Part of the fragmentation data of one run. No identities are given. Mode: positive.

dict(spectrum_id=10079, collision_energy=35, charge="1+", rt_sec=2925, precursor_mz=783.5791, mz=np.array([339.1950, 443.5057, 502.4291, 503.6009, 520.3470, 521.3875, 560.1595, 599.3983, 600.4925, 621.6458, 698.5687, 723.3893]), height=np.array([31, 25, 999, 171, 487, 61, 41, 131, 76, 57, 67, 116]))

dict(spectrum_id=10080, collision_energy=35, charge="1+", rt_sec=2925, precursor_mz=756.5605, mz=np.array([321.2428, 333.3679, 363.1472, 422.2457, 476.4327, 478.5356, 479.5844, 496.4879, 499.2925, 500.3274, 518.4688, 521.5422, 533.2924, 553.2978, 556.4457, 575.4537, 608.4620, 626.4333, 632.0732, 698.3272, 711.6453, 713.6796, 726.9371, 728.3072, 729.4194, 734.3195, 736.7155, 739.6739]), height=np.array([111, 126, 130, 161, 177, 847, 123, 811, 110, 999, 416, 130, 110, 458, 235, 367, 114, 227, 238, 198, 225, 321, 130, 176, 133, 153, 182, 284]))

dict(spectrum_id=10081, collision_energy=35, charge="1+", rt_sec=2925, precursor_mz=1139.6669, mz=np.array([879.3937, 914.5275, 1010.4851, 1053.6486, 1077.6964, 1081.5970, 1082.6871, 1111.6176, 1121.6416, 1122.7979]), height=np.array([10, 10, 40, 31, 10, 999, 109, 26, 384, 44]))

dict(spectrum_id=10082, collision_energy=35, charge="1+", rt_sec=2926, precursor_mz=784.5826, mz=np.array([315.3707, 349.8354, 368.2791, 403.3876, 405.9447, 408.2826, 485.5928, 500.5433, 502.2401, 503.3108, 504.2302, 520.2844, 521.2057, 522.3754, 556.3551, 561.9660, 574.8962, 626.0735, 630.7795, 643.5202, 656.3117, 671.4424, 676.2490, 685.5478, 725.4493, 741.7385, 766.1365, 768.8052]), height=np.array([99, 127, 297, 61, 51, 34, 169, 37, 196, 712, 139, 81, 87, 84, 99, 70, 39, 64, 188, 999, 96, 189, 34, 223, 81, 143, 131, 129]))

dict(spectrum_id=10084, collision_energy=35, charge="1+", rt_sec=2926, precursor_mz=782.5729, mz=np.array([264.7565, 502.4443, 520.2330, 599.4555, 640.8582, 641.5024, 722.6143, 756.4965, 764.0623]), height=np.array([80, 892, 999, 495, 119, 314, 78, 122, 114]))

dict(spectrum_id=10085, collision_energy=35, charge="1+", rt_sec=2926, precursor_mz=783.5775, mz=np.array([319.0840, 500.3190, 502.3570, 503.4709, 520.3298, 521.2195, 554.2901, 599.9291, 746.5869, 750.8343, 757.2995]), height=np.array([21, 54, 999, 55, 178, 223, 33, 76, 51, 83, 26]))

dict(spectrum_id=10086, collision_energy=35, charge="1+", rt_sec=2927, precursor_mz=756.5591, mz=np.array([423.5073, 442.3056, 474.3827, 478.5218, 496.3738, 500.5640, 502.3832, 518.1881, 532.7420, 553.7481, 598.3348, 615.3053, 627.8942, 644.4992, 687.4349, 711.3248, 712.5408, 729.0911, 730.4598, 738.7488, 749.1236]), height=np.array([101, 85, 58, 926, 859, 828, 90, 164, 272, 999, 107, 531, 49, 70, 349, 235, 183, 143, 68, 632, 371]))

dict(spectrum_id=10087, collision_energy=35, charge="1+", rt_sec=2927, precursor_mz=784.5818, mz=np.array([220.9941, 263.2109, 267.2204, 293.2262, 352.3822, 386.3046, 387.4366, 498.4056, 503.3802, 504.5233, 506.2257, 507.5035, 521.2190, 522.3338, 544.9313, 573.9456, 575.4284, 584.6608, 600.8351, 608.8668, 625.4506, 643.4351, 645.7440, 656.3339, 670.6207, 756.6468, 766.6281]), height=np.array([111, 68, 100, 45, 55, 127, 225, 74, 190, 161, 35, 69, 234, 156, 85, 85, 164, 59, 134, 85, 48, 999, 111, 122, 51, 45, 359]))

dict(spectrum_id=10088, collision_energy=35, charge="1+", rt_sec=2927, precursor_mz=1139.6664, mz=np.array([879.5176, 914.6139, 1010.5334, 1053.6559, 1081.5674, 1082.6326, 1111.6857, 1121.6040, 1122.6641]), height=np.array([12, 11, 40, 29, 999, 83, 21, 378, 42]))

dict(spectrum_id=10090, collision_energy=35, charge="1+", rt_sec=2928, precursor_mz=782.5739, mz=np.array([341.0803, 446.4105, 463.6644, 469.7739, 476.8209, 501.3421, 502.4679, 520.2927, 533.7180, 559.8088, 575.2217, 599.6862, 610.7274, 722.1628, 735.1073, 763.5776, 766.0362]), height=np.array([59, 47, 59, 127, 67, 215, 999, 637, 36, 56, 361, 173, 46, 137, 132, 338, 89]))

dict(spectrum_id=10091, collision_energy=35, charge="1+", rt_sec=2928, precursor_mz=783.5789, mz=np.array([443.2993, 502.3851, 503.4734, 520.4099, 521.3557, 599.5255, 600.3142, 642.5475, 645.7249, 671.5590, 697.3893, 739.6461, 742.3320, 751.1261, 765.8096]), height=np.array([37, 999, 119, 591, 41, 156, 155, 15, 65, 39, 49, 26, 32, 23, 75]))

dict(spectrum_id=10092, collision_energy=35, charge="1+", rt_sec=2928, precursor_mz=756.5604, mz=np.array([311.3300, 357.3813, 437.4830, 478.5002, 482.5134, 496.5524, 500.2845, 502.3831, 518.5133, 553.3135, 554.6636, 560.2961, 569.2856, 615.7903, 667.5297, 692.2696, 700.2121, 701.5333, 709.6111, 710.8029, 711.5435, 712.5026, 720.1584, 727.2796, 727.9950, 730.2310, 738.0010, 741.3268]), height=np.array([91, 169, 103, 661, 65, 531, 954, 187, 135, 999, 213, 320, 106, 98, 89, 174, 102, 89, 305, 450, 336, 111, 405, 157, 39, 73, 332, 69]))

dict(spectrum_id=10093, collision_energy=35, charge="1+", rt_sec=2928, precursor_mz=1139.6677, mz=np.array([879.5298, 914.4569, 1010.5769, 1053.5863, 1081.5730, 1082.7134, 1111.6526, 1121.5905, 1122.6448]), height=np.array([14, 16, 48, 36, 999, 105, 32, 384, 39]))

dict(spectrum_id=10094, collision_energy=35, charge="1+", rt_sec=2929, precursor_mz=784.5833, mz=np.array([387.3688, 403.7686, 413.1279, 414.0780, 497.2075, 498.4177, 500.5606, 502.5609, 503.5488, 520.4034, 521.4069, 523.0426, 531.3807, 532.3322, 573.4640, 575.0096, 613.5976, 643.3693, 643.9767, 671.0043, 694.2282, 710.9050, 729.3024, 734.0375, 741.5013, 743.8120, 756.7314, 766.4544]), height=np.array([60, 29, 28, 46, 145, 77, 26, 417, 103, 164, 155, 79, 67, 24, 27, 104, 80, 999, 51, 29, 37, 50, 95, 23, 131, 99, 89, 121]))

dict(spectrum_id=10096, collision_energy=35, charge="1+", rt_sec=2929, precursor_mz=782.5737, mz=np.array([292.1165, 410.9723, 446.8309, 502.3774, 503.3435, 520.3114, 599.5677, 623.3548, 655.9653, 722.7474, 739.0185]), height=np.array([97, 63, 46, 999, 87, 350, 125, 45, 99, 141, 58]))

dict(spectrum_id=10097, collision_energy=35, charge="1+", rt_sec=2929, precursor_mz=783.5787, mz=np.array([253.0834, 443.3770, 470.3466, 471.8403, 502.4111, 503.2578, 520.3231, 521.0823, 546.1190, 599.3646, 641.4898, 645.6819, 724.9832, 766.6894]), height=np.array([23, 122, 121, 131, 832, 175, 999, 46, 31, 17, 68, 288, 38, 77]))

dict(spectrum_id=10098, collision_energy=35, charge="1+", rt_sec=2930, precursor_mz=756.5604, mz=np.array([280.1179, 320.1858, 478.2870, 480.9449, 496.2666, 500.4380, 502.4654, 503.7878, 518.2318, 537.3560, 575.5456, 584.6207, 682.2887, 721.7211, 727.2496, 729.2114, 734.6991, 737.7623, 738.6248, 740.4122]), height=np.array([201, 41, 171, 41, 639, 999, 200, 52, 592, 113, 351, 82, 52, 49, 155, 393, 317, 512, 66, 294]))

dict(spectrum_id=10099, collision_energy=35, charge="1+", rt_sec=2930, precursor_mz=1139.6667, mz=np.array([914.5853, 1010.5433, 1053.5796, 1081.6215, 1082.6583, 1111.7141, 1121.6146, 1122.6226]), height=np.array([13, 47, 30, 999, 87, 24, 374, 36]))

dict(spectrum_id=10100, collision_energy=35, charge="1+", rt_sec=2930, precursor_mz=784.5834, mz=np.array([441.3482, 469.1388, 485.3790, 502.2157, 503.2493, 504.2463, 518.5529, 520.3923, 521.3889, 522.2886, 556.3080, 573.4108, 643.4161, 644.0563, 645.2923, 671.5048, 708.7036, 741.2277, 756.5016, 764.5420, 766.3320, 767.0025]), height=np.array([102, 128, 121, 107, 274, 980, 118, 88, 999, 35, 122, 61, 689, 74, 46, 138, 106, 80, 77, 39, 42, 196]))

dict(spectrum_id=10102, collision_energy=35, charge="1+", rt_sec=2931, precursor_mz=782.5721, mz=np.array([319.3025, 446.4576, 482.3475, 502.3363, 520.4021, 522.4255, 526.5607, 543.1755, 599.3496, 641.4010, 687.1769, 722.1452, 726.7191, 746.0996]), height=np.array([129, 32, 48, 999, 682, 133, 94, 136, 39, 20, 62, 77, 24, 59]))

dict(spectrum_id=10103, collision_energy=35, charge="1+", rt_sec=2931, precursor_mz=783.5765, mz=np.array([258.1927, 323.2926, 351.3084, 502.3818, 503.6110, 520.2825, 521.5054, 557.3151, 586.7153, 599.5756, 642.5838, 724.4218, 742.4349]), height=np.array([84, 23, 21, 999, 167, 781, 32, 49, 32, 206, 19, 155, 77]))

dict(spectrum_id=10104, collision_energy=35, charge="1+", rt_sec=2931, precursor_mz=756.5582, mz=np.array([251.2791, 387.9538, 444.3846, 453.3553, 455.2520, 478.3381, 486.2831, 496.4114, 500.3470, 501.2960, 518.4649, 559.1352, 581.3816, 606.9400, 613.4922, 691.7448, 712.3110, 736.9788, 737.9709]), height=np.array([72, 40, 119, 104, 167, 524, 98, 596, 999, 110, 30, 92, 127, 122, 23, 41, 127, 198, 182]))

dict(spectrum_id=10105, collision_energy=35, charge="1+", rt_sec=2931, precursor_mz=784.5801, mz=np.array([387.2988, 403.1125, 478.4994, 498.4308, 500.7101, 502.5892, 503.4669, 504.3206, 519.9122, 521.1880, 522.5938, 562.3061, 574.2889, 575.3542, 600.6476, 601.6857, 613.6036, 618.5173, 622.4504, 643.4799, 668.6857, 671.4655, 699.3968, 725.4886, 742.4397, 748.8777, 766.5515, 767.7593]), height=np.array([172, 129, 54, 69, 39, 191, 292, 169, 35, 198, 121, 82, 86, 90, 106, 76, 56, 99, 59, 999, 194, 81, 74, 65, 140, 90, 53, 110]))

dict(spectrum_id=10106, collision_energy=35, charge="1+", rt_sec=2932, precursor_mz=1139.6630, mz=np.array([914.5818, 1010.4922, 1053.6626, 1081.5984, 1082.6240, 1111.6460, 1121.6093, 1122.6638]), height=np.array([15, 42, 29, 999, 72, 31, 409, 34]))

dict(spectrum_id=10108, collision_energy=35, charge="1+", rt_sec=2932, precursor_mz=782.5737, mz=np.array([395.1423, 441.5089, 457.1663, 502.4277, 504.5043, 520.4236, 553.8540, 599.4518, 600.6766, 641.5990, 684.3963, 722.3607, 746.2958, 751.6871, 764.6144]), height=np.array([27, 31, 17, 999, 22, 456, 315, 27, 108, 36, 72, 13, 81, 113, 130]))

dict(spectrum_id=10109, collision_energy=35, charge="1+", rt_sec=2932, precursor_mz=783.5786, mz=np.array([333.3538, 399.3749, 478.5739, 502.4543, 503.2623, 520.5879, 521.3305, 561.3015, 573.4641, 599.7622, 620.4911, 642.2776, 672.5339, 737.1126, 746.3060]), height=np.array([115, 31, 74, 999, 159, 457, 21, 58, 31, 42, 23, 16, 52, 56, 14]))

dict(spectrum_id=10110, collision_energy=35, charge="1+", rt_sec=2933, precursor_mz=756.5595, mz=np.array([441.4970, 456.0233, 472.4374, 478.3563, 479.6763, 496.1955, 500.3368, 502.5682, 518.3818, 538.5226, 569.9039, 573.7083, 597.5804, 601.5579, 606.4533, 615.4567, 644.4024, 679.4081, 682.3336, 697.6731, 707.4609, 711.6440, 720.4105, 737.6490, 741.7344, 742.9323]), height=np.array([30, 187, 30, 676, 30, 999, 651, 147, 37, 48, 104, 53, 94, 96, 367, 250, 59, 199, 35, 114, 152, 102, 59, 190, 408, 213]))

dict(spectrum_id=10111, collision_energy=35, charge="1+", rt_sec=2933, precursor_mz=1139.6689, mz=np.array([914.5820, 1010.6058, 1053.5604, 1081.6113, 1082.6160, 1111.7142, 1121.5972, 1122.6904]), height=np.array([17, 45, 23, 999, 81, 31, 404, 30]))

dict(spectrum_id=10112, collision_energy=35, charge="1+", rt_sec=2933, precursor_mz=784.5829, mz=np.array([354.7163, 500.1770, 502.4547, 503.3233, 504.3397, 505.6133, 515.7659, 520.1380, 522.2719, 599.5562, 601.4636, 613.6545, 643.3495, 685.3752, 686.4987, 694.3410, 698.8060, 703.5132, 727.0984, 741.3152, 742.1530, 745.7427, 748.5299, 755.4817, 764.8825, 766.4064, 767.0554, 767.8226]), height=np.array([152, 150, 999, 413, 512, 159, 223, 99, 131, 159, 86, 227, 366, 128, 168, 140, 203, 296, 283, 134, 88, 74, 80, 143, 212, 418, 296, 351]))

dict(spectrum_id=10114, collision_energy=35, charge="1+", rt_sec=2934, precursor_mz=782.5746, mz=np.array([284.9748, 446.3703, 502.3626, 519.9297, 520.5712, 559.1406, 560.0240, 577.4877, 598.4459, 599.3412, 600.9490, 620.1451, 697.2841, 722.5370, 758.7053]), height=np.array([89, 53, 999, 179, 779, 187, 36, 181, 66, 194, 30, 95, 159, 66, 167]))

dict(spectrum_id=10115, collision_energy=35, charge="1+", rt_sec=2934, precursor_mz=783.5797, mz=np.array([307.1355, 475.3330, 502.3965, 503.2679, 516.1335, 520.3308, 521.3176, 599.4826, 633.8402, 642.5573, 645.6080, 707.6138, 723.4276, 750.7909, 752.3882, 767.9575]), height=np.array([13, 43, 999, 15, 20, 578, 119, 102, 13, 22, 53, 73, 35, 35, 30, 11]))

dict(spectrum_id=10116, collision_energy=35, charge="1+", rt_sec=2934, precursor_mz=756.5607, mz=np.array([388.8540, 477.4145, 478.5414, 485.0315, 496.2398, 496.8433, 500.2690, 506.2709, 518.0392, 531.0704, 554.3635, 573.1806, 575.5854, 577.9051, 600.3679, 602.5953, 606.4572, 614.3652, 644.5085, 710.2086, 711.3016, 712.1124, 734.1635]), height=np.array([26, 63, 999, 42, 389, 12, 689, 119, 34, 61, 96, 241, 125, 251, 48, 132, 58, 94, 58, 117, 57, 114, 245]))

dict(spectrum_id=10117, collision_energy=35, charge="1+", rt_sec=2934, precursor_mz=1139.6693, mz=np.array([879.5044, 914.5333, 1010.6145, 1053.6340, 1081.6157, 1082.6718, 1111.7629, 1121.6298, 1122.7411]), height=np.array([11, 13, 43, 28, 999, 77, 17, 370, 37]))

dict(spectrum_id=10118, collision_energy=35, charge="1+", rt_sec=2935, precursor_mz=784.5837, mz=np.array([333.2490, 338.1184, 389.6512, 390.4251, 401.1110, 428.7484, 443.3488, 478.5168, 479.2460, 486.2312, 500.3162, 502.1458, 503.3602, 504.3821, 506.5571, 516.9178, 519.9734, 521.3719, 540.9882, 600.5322, 601.5123, 612.4311, 618.6100, 642.9239, 643.5285, 653.7203, 671.6060, 693.1415]), height=np.array([61, 87, 78, 221, 61, 216, 134, 44, 137, 105, 295, 57, 769, 272, 67, 223, 174, 276, 41, 38, 61, 95, 117, 61, 999, 57, 91, 121]))

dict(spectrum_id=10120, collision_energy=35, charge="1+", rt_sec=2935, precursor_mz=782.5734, mz=np.array([323.3391, 454.7252, 501.3962, 502.4432, 520.0128, 520.6246, 599.9084, 641.4649, 724.3807, 727.2573, 736.6723, 745.4203, 766.0476]), height=np.array([171, 161, 197, 999, 236, 248, 147, 66, 159, 162, 81, 270, 475]))

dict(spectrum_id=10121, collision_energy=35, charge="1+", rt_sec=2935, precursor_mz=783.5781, mz=np.array([312.2771, 339.1794, 411.2224, 471.2707, 502.3356, 503.3638, 516.8979, 520.3992, 521.1102, 528.8953, 539.4415, 556.3458, 561.1939, 599.4614, 600.4641, 620.4006, 641.2670, 656.1207, 663.9063, 685.7420, 707.1069, 758.4245, 765.6667, 766.6905]), height=np.array([16, 15, 34, 57, 999, 122, 31, 630, 15, 15, 15, 11, 19, 96, 61, 14, 18, 16, 102, 19, 25, 29, 61, 40]))

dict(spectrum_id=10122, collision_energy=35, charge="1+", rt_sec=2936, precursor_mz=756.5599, mz=np.array([383.4310, 466.4752, 472.5339, 475.6642, 478.3484, 496.0833, 500.4449, 518.5478, 539.3683, 573.7838, 613.4993, 614.2715, 620.8199, 681.6740, 711.0338, 712.6481, 713.9075, 715.6201, 719.4666, 738.4020]), height=np.array([57, 141, 53, 95, 381, 311, 999, 96, 81, 49, 106, 101, 290, 231, 29, 109, 164, 37, 73, 53]))

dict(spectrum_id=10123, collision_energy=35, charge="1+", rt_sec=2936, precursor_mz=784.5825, mz=np.array([319.2756, 331.3053, 337.1697, 387.0620, 500.4005, 502.0629, 503.5180, 504.5383, 506.4526, 507.2856, 520.7014, 521.4606, 522.3906, 548.9991, 562.4278, 575.0785, 589.1960, 638.4427, 643.2844, 656.0187, 670.1177, 671.2222, 762.3281, 766.5087]), height=np.array([295, 62, 50, 146, 123, 134, 410, 181, 470, 325, 279, 597, 215, 404, 195, 131, 133, 142, 999, 66, 41, 74, 99, 94]))

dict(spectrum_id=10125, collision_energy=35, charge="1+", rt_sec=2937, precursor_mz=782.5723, mz=np.array([320.2541, 502.3668, 520.3968, 557.7219, 558.8538, 575.5190, 599.3929, 667.7039, 721.1367, 746.8591, 763.0607]), height=np.array([56, 999, 492, 33, 27, 21, 70, 27, 105, 75, 41]))

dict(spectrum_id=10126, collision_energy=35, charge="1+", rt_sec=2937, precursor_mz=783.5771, mz=np.array([446.2183, 486.1943, 502.4580, 503.5421, 520.4226, 560.0174, 598.8272, 599.6560, 641.3903, 683.1746, 700.9396, 732.8953, 740.6496, 741.7117]), height=np.array([59, 23, 999, 131, 380, 51, 37, 46, 31, 15, 13, 33, 30, 21]))

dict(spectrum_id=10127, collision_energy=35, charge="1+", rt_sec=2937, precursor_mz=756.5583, mz=np.array([356.3086, 394.2968, 401.1592, 416.4772, 430.2225, 441.0300, 454.9507, 476.5745, 477.8559, 496.2066, 500.3792, 503.2303, 504.5649, 518.3412, 572.9749, 582.6477, 613.6112, 668.6216, 692.2911, 694.5304, 712.2040, 720.3625, 723.4301, 734.2244, 738.2203, 739.2529]), height=np.array([87, 25, 28, 122, 91, 98, 68, 27, 32, 999, 733, 21, 75, 102, 61, 82, 127, 40, 45, 30, 76, 176, 85, 36, 201, 157]))

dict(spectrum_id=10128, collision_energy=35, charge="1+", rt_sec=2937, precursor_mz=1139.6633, mz=np.array([914.5879, 1010.6340, 1053.6101, 1077.7461, 1081.5771, 1082.6281, 1111.5811, 1121.6001, 1122.6677]), height=np.array([14, 38, 24, 12, 999, 71, 33, 380, 32]))

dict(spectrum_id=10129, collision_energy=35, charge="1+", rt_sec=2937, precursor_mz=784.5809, mz=np.array([335.3120, 353.1873, 369.3090, 379.1339, 405.4243, 443.5126, 489.2458, 493.0121, 502.2783, 503.3057, 504.3133, 521.4032, 531.7139, 553.8260, 569.4405, 573.5080, 598.9352, 601.5081, 643.6613, 644.9641, 723.4615, 725.5203, 738.4406, 752.1878, 754.5790, 755.5514, 759.3806, 766.6357]), height=np.array([71, 105, 290, 126, 125, 71, 116, 211, 661, 452, 944, 862, 342, 284, 254, 61, 219, 76, 999, 61, 94, 746, 193, 289, 185, 198, 109, 115]))

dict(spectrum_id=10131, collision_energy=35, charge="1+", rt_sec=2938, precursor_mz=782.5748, mz=np.array([367.4288, 499.3226, 500.4805, 502.4241, 520.3159, 520.9285, 641.4214, 722.5480, 723.3062, 728.1099, 747.0536, 756.6498, 764.0011, 765.1762]), height=np.array([180, 574, 230, 918, 999, 52, 112, 454, 43, 104, 221, 59, 297, 330]))

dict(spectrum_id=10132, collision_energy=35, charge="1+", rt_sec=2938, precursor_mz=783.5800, mz=np.array([281.0898, 333.3081, 468.7395, 470.1763, 500.3878, 502.4597, 503.4505, 520.3433, 521.5482, 547.0525, 556.1359, 558.5594, 599.4263, 600.4650, 633.3539, 638.6115, 655.2268, 671.5494, 701.9701, 723.1411, 773.7002]), height=np.array([16, 101, 53, 17, 85, 999, 368, 668, 134, 18, 25, 108, 90, 15, 74, 56, 27, 18, 73, 24, 146]))

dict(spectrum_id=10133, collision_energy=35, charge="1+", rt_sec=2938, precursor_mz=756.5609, mz=np.array([220.9564, 267.2404, 317.1938, 319.3780, 322.1432, 375.2776, 447.0828, 453.1893, 478.4608, 483.3292, 496.2711, 500.5199, 502.7060, 509.7466, 556.1601, 575.4884, 605.8674, 614.8381, 627.9005, 654.8705, 657.7759, 698.3628, 700.1649, 709.9512, 720.7800, 721.5981, 734.9530, 736.0747]), height=np.array([215, 143, 251, 112, 191, 156, 589, 92, 584, 173, 950, 999, 118, 167, 89, 407, 104, 189, 135, 171, 164, 144, 169, 122, 352, 148, 93, 109]))

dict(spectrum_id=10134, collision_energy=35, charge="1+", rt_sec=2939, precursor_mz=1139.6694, mz=np.array([914.5288, 1010.5657, 1053.5613, 1081.6694, 1082.6384, 1111.7155, 1121.6442, 1122.6606]), height=np.array([12, 39, 28, 999, 78, 22, 382, 32]))

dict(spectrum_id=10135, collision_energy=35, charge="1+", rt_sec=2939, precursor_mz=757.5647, mz=np.array([348.8904, 351.2169, 355.8023, 356.6572, 478.3553, 479.4174, 496.2361, 497.3331, 500.3130, 501.4962, 502.2047, 518.2707, 563.6255, 573.1989, 574.3270, 576.7341, 594.3920, 603.4152, 606.2222, 622.4982, 628.2022, 683.5377, 711.4598, 712.5800, 714.5137, 739.1876, 740.0767, 740.8090]), height=np.array([75, 50, 64, 28, 311, 151, 461, 32, 999, 204, 45, 77, 64, 75, 84, 69, 39, 77, 32, 26, 78, 35, 102, 93, 37, 70, 26, 49]))

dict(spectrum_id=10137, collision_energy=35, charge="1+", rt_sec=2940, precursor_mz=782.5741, mz=np.array([378.2744, 426.2498, 443.3391, 446.3212, 448.0677, 468.2123, 500.4048, 502.3841, 520.3505, 559.2479, 572.3596, 576.7296, 599.3935, 602.6585, 641.7715, 665.1472, 764.7330]), height=np.array([118, 74, 54, 21, 67, 49, 104, 999, 649, 140, 51, 72, 251, 76, 67, 51, 45]))

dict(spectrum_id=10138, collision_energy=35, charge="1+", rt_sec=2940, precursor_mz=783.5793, mz=np.array([319.2405, 444.1545, 485.0998, 502.3798, 503.4286, 514.8739, 520.3696, 521.0898, 521.7124, 544.2767, 599.6864, 600.4504, 601.8378, 723.1257, 739.7626, 754.4394, 756.5335, 764.2839, 766.6590]), height=np.array([40, 28, 33, 999, 174, 13, 471, 40, 16, 20, 36, 81, 37, 11, 69, 27, 33, 39, 146]))

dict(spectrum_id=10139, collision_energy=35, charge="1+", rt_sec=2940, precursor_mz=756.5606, mz=np.array([237.1689, 258.2816, 441.3115, 456.9510, 478.4807, 496.3802, 500.4227, 502.2444, 527.7177, 533.5026, 540.5815, 558.7957, 573.1224, 573.7664, 574.4588, 575.6083, 583.8726, 605.4479, 627.3032, 664.4334, 697.5734, 714.7763, 720.2667, 721.3747, 734.3043, 734.9570, 737.1550, 738.6155]), height=np.array([135, 97, 84, 196, 683, 956, 999, 88, 143, 141, 300, 79, 75, 97, 83, 219, 108, 240, 175, 147, 139, 140, 100, 76, 212, 114, 369, 273]))

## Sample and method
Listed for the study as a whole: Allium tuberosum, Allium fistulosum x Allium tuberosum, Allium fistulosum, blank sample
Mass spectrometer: LTQ-FT (Thermo Fisher Scientific)
This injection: organism: Allium tuberosum; cultivar: Kinumidori; tissue: leaf
Study: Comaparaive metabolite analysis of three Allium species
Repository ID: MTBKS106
